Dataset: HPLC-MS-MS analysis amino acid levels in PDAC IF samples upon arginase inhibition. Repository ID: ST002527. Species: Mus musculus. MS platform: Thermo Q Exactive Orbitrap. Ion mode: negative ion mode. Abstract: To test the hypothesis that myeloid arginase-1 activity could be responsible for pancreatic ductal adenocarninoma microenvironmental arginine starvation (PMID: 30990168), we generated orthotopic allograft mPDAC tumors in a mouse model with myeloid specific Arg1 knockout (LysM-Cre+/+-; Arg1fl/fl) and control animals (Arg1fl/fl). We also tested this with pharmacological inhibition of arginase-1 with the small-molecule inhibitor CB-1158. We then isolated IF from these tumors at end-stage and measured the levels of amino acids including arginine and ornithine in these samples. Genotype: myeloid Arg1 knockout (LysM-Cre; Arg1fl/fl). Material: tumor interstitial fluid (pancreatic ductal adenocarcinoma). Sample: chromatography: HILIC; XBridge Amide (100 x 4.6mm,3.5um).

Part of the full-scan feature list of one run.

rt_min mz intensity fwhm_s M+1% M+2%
10.30 304.8767 5.5e4 16 - -
10.32 141.0634 8.0e5 6 - -
10.32 140.9732 7.4e5 9 - -
10.32 263.0124 7.2e5 52 8 -
10.32 181.0093 3.7e5 30 - -
10.32 426.9619 6.2e4 18 - -
10.34 360.9898 3.1e5 27 - -
10.34 428.0687 2.6e5 19 - -
10.34 381.0094 1.3e5 34 - -
10.34 346.0652 9.6e4 17 - -
10.34 328.9841 6.4e4 11 - -
10.34 210.0076 5.7e4 7 - -
10.34 419.3288 3.6e4 16 - -
10.34 102.9566 2.6e4 14 - -
10.37 141.1925 4.1e5 9 - -
10.37 319.9921 1.0e5 47 - -
10.37 444.0424 9.2e4 23 - -
10.37 140.6107 5.0e4 8 - -
10.39 65.0144 7.8e5 140 - -
10.39 99.0062 7.3e5 25 - -
10.39 140.8406 3.6e5 6 - -
10.39 406.0864 2.2e5 17 - -
10.39 156.9975 1.3e5 24 - -
10.39 282.2519 3.6e4 17 - -
10.41 324.0831 3.8e5 31 12 -
10.41 142.0157 7.3e4 9 - -
10.41 142.9958 6.1e4 11 - -
10.41 137.0281 5.6e4 7 - -
10.41 141.0544 5.3e4 9 - -
10.41 201.0201 5.3e4 20 - -
10.41 125.0434 5.1e4 16 - -
10.41 401.9949 2.7e4 12 - -
10.41 262.9550 2.6e4 25 - -
10.41 217.0113 2.5e4 10 - -
10.44 265.0747 5.2e5 17 - -
10.44 143.9915 3.0e5 9 - -
10.44 120.0166 2.6e5 7 - -
10.44 180.0377 1.9e5 7 - -
10.44 141.7992 1.4e5 7 - -
10.44 171.0065 1.0e5 108 - -
